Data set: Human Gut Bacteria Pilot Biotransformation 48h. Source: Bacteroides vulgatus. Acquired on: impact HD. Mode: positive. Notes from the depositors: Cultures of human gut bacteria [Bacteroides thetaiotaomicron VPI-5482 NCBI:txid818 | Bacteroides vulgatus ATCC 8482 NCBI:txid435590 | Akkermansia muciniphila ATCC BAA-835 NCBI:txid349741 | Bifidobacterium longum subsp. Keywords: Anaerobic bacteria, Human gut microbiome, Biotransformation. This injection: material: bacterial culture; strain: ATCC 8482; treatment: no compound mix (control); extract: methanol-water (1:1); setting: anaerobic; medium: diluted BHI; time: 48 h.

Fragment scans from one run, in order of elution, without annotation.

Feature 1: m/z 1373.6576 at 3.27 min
strong (>30%): 229.1558 440.2526 934.4181 935.4210 1373.6599
medium (5-30%): 212.1045 441.2528 821.3355 916.4060 936.4195

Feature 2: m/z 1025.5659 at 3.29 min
strong (>30%): 583.3240 781.4604 827.4310 828.4311 1025.5645
medium (5-30%): 342.1819 455.2665 584.3254 782.4658 829.4390

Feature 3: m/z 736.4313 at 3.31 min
strong (>30%): 213.1237
medium (5-30%): 70.0666 200.1386 212.1015 214.1260 229.1531
weak (<5%): 211.1432 328.2242 360.2035 539.3176

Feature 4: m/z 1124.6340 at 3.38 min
strong (>30%): 583.3243 781.4606 926.4986 927.5014 1124.6354
medium (5-30%): 455.2651 584.3265 782.4643 827.4293 928.5027

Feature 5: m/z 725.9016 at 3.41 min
strong (>30%): 245.1138
medium (5-30%): 246.1169 296.1978 455.2654 525.3021 583.3248 584.3270 606.3614 624.3716 625.3741

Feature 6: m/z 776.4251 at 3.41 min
strong (>30%): 245.1132
medium (5-30%): 230.1136 246.1165 296.1986 331.1622 583.3243 584.3252 626.3507 707.4075 725.4178

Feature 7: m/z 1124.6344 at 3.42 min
strong (>30%): 583.3216 781.4612 926.4970 927.4993 1124.6351
medium (5-30%): 342.1824 584.3262 782.4609 827.4294 928.5023

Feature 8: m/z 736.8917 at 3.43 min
strong (>30%): 230.1159 245.1148
medium (5-30%): 169.1326 185.0936 197.1286 246.1149 296.2003 395.2651 508.2732 624.3730

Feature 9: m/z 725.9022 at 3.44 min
strong (>30%): 245.1132
medium (5-30%): 70.0664 230.1122 246.1179 296.1971 395.2637 525.3049 583.3281 584.3310 624.3705

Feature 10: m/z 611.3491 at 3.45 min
strong (>30%): 245.1141
medium (5-30%): 70.0663 86.0968 169.1333 197.1289 296.1973 342.1839 395.2684 455.2628 583.3223

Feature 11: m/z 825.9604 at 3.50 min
strong (>30%): 344.1823 583.3249 725.4160
medium (5-30%): 227.1026 230.1124 331.1607 345.1862 626.3513 707.4081 726.4260

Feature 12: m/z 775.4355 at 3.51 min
strong (>30%): 344.1827 583.3244 624.3723
medium (5-30%): 227.1025 296.1974 345.1859 395.2667 525.3036 584.3257 625.3738

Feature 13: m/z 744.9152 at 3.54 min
strong (>30%): 169.1341 229.1553 338.1357 409.2076 437.2030
medium (5-30%): 70.0658 197.1292 230.1580 438.2058 550.2869

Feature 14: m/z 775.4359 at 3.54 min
strong (>30%): 344.1830 583.3257 624.3703
medium (5-30%): 199.1091 227.1037 345.1856 395.2709 525.3073 584.3270 606.3632

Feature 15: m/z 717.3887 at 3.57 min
strong (>30%): 245.1142 409.2090 508.2773 583.3244
medium (5-30%): 246.1187 310.1403 381.2140 410.2120 455.2666 584.3271

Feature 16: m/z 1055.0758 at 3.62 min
strong (>30%): 245.1146 583.3210 827.4311 941.0085 941.5125
medium (5-30%): 246.1162 342.1789 584.3205 828.4328 942.0213

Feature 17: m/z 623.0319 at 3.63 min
strong (>30%): 477.9894 540.0065 558.0170 623.0319
medium (5-30%): 331.9544 393.9716 413.9775 415.9734 455.9868 475.9944

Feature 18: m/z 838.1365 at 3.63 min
strong (>30%): 245.1143 583.3231
medium (5-30%): 246.1180 340.1651 342.1833 584.3278 638.3504 653.3618 827.4298 828.4382

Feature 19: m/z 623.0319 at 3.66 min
strong (>30%): 477.9898 540.0058 558.0168 623.0318
medium (5-30%): 331.9535 393.9711 413.9773 415.9721 455.9872 475.9938

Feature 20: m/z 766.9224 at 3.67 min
strong (>30%): 344.1812 409.2089 508.2770 509.2809 583.3232 607.3456
medium (5-30%): 227.1030 310.1376 381.2115 584.3298

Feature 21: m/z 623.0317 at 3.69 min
strong (>30%): 477.9899 540.0071 558.0170 623.0318
medium (5-30%): 331.9514 393.9718 413.9779 415.9714 455.9875 475.9940

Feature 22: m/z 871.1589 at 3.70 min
strong (>30%): 344.1828 583.3237
medium (5-30%): 227.1040 340.1606 345.1854 453.2446 455.2656 584.3288 638.3471 653.3635

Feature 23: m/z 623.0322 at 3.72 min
strong (>30%): 477.9897 540.0056 558.0167 623.0313
medium (5-30%): 331.9538 393.9707 413.9769 415.9725 455.9871 475.9940

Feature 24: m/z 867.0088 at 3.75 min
strong (>30%): 473.2787
medium (5-30%): 342.1797 344.1833 376.2254 474.2762 475.2834 572.3413 583.3179
weak (<5%): 573.3608 638.3611

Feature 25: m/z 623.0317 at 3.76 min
strong (>30%): 477.9895 540.0050 558.0167 623.0321
medium (5-30%): 393.9699 413.9770 415.9729 455.9881 475.9917 541.0089

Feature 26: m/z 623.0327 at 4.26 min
strong (>30%): 477.9899 540.0059 558.0166 623.0318
medium (5-30%): 331.9536 393.9719 413.9768 415.9724 455.9876 475.9933

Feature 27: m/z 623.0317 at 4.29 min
strong (>30%): 477.9889 540.0056 558.0158 623.0317
medium (5-30%): 393.9700 413.9757 415.9733 455.9870 475.9935 541.0060

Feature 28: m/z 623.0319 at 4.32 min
strong (>30%): 477.9899 540.0063 558.0172 623.0321
medium (5-30%): 393.9702 413.9765 415.9720 455.9878 475.9936 541.0081

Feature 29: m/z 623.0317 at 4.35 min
strong (>30%): 477.9918 540.0056 558.0158 623.0320
medium (5-30%): 331.9553 393.9712 413.9752 415.9726 455.9883 475.9931

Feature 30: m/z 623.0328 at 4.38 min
strong (>30%): 477.9904 540.0063 558.0169 623.0319
medium (5-30%): 331.9554 393.9709 413.9779 415.9742 455.9888 475.9941

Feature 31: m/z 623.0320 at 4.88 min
strong (>30%): 477.9896 540.0058 558.0157 623.0325
medium (5-30%): 393.9717 413.9767 415.9724 455.9878 475.9927 541.0096

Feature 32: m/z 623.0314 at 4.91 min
strong (>30%): 477.9884 540.0060 558.0173 623.0325
medium (5-30%): 393.9710 413.9788 415.9721 455.9864 475.9944 541.0070

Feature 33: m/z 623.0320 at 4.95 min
strong (>30%): 477.9902 540.0072 558.0166 623.0322
medium (5-30%): 331.9541 393.9712 413.9772 415.9728 455.9876 475.9951

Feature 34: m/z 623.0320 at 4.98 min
strong (>30%): 477.9893 540.0070 558.0166 623.0315
medium (5-30%): 393.9728 413.9765 415.9756 455.9868 475.9953 541.0085

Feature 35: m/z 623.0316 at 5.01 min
strong (>30%): 477.9897 540.0062 558.0172 623.0325
medium (5-30%): 351.9608 393.9702 413.9769 415.9709 455.9896 475.9937

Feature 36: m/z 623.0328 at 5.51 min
strong (>30%): 477.9881 540.0062 558.0179 623.0316
medium (5-30%): 393.9728 413.9769 415.9713 455.9877 475.9943 541.0074

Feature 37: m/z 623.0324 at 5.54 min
strong (>30%): 477.9908 540.0061 558.0168 623.0324
medium (5-30%): 393.9696 413.9776 415.9716 455.9869 475.9944 541.0106

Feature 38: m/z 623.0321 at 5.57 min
strong (>30%): 477.9890 540.0067 623.0320
medium (5-30%): 331.9549 393.9727 413.9773 415.9736 455.9871 475.9929 558.0163

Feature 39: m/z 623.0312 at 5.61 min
strong (>30%): 477.9900 540.0059 558.0178 623.0322
medium (5-30%): 351.9604 393.9705 413.9765 415.9729 455.9861 475.9944

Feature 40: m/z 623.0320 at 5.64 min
strong (>30%): 477.9883 540.0056 558.0165 623.0322
medium (5-30%): 331.9561 393.9715 413.9760 415.9713 455.9875 475.9946

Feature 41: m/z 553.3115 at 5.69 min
strong (>30%): 251.0483 307.1088 363.1756
medium (5-30%): 308.1162 364.1760 419.2354 420.2353 441.1414 475.2993 550.6377

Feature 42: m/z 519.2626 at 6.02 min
strong (>30%): 519.2612
medium (5-30%): 107.9674 307.1151 517.4696
weak (<5%): 162.0526

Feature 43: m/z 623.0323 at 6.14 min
strong (>30%): 477.9886 540.0057 558.0175 623.0319
medium (5-30%): 331.9542 393.9695 413.9798 415.9726 455.9862 475.9937

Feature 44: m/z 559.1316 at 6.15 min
strong (>30%): 559.1317
medium (5-30%): 107.9674
weak (<5%): 82.9492 301.0551 357.0682 519.2695

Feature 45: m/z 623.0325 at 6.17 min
strong (>30%): 477.9897 540.0068 623.0320
medium (5-30%): 393.9707 413.9773 415.9735 455.9865 475.9953 541.0120 558.0160

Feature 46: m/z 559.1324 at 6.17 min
strong (>30%): 559.1302
medium (5-30%): 107.9654 223.0634 224.0683 301.2123 357.0691 519.2648
weak (<5%): 141.0664 225.0622 299.0549

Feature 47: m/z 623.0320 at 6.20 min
strong (>30%): 477.9889 540.0068 558.0172 623.0320
medium (5-30%): 393.9701 413.9766 415.9728 455.9879 475.9950 541.0076

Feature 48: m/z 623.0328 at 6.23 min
strong (>30%): 477.9903 540.0057 558.0176 623.0326
medium (5-30%): 331.9532 393.9719 413.9784 415.9740 455.9877 475.9939

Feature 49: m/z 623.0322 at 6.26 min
strong (>30%): 477.9898 540.0062 623.0324
medium (5-30%): 331.9545 393.9710 415.9724 455.9877 475.9944 541.0100 558.0176

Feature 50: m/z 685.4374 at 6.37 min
strong (>30%): 685.4358
medium (5-30%): 107.9665 323.1801 519.2628 622.0301

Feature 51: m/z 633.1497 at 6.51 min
strong (>30%): 633.1517
medium (5-30%): 223.0633 287.0068 355.0711 356.0748 357.0652
weak (<5%): 224.0650 285.0098 301.0566 361.0339

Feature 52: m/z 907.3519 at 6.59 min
strong (>30%): 907.3522
medium (5-30%): 107.9681 124.0873 247.1679
weak (<5%): 259.1740

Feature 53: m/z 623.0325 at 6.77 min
strong (>30%): 477.9889 540.0053 558.0170 623.0327
medium (5-30%): 393.9690 413.9763 415.9724 455.9872 475.9926 541.0094

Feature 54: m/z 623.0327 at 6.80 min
strong (>30%): 477.9900 540.0065 623.0327
medium (5-30%): 393.9709 413.9772 415.9752 455.9869 475.9931 541.0090 558.0168

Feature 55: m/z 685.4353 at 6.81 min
strong (>30%): 685.4366
weak (<5%): 107.9686 123.0392 137.0575 184.8879 269.8664 284.8141 355.0681 356.0728 360.0291

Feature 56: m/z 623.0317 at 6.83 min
strong (>30%): 477.9897 540.0052 558.0156 623.0312
medium (5-30%): 393.9718 413.9770 415.9732 455.9880 475.9929 541.0077

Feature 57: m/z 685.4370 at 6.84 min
strong (>30%): 685.4362
weak (<5%): 107.9666 167.0583 184.8871 223.0638 284.8128 345.1464 355.0784 359.0252 371.1046

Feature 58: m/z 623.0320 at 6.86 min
strong (>30%): 477.9893 540.0055 558.0159 623.0323
medium (5-30%): 331.9541 393.9716 413.9787 415.9718 455.9869 475.9975

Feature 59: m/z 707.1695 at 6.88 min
strong (>30%): 707.1677
medium (5-30%): 176.0694 285.0113 299.0618 301.0622 357.0641 360.0293 362.0319 431.0845 566.5527

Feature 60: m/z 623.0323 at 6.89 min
strong (>30%): 477.9885 540.0054 558.0178 623.0331
medium (5-30%): 393.9725 413.9771 415.9731 455.9892 475.9934 541.0115
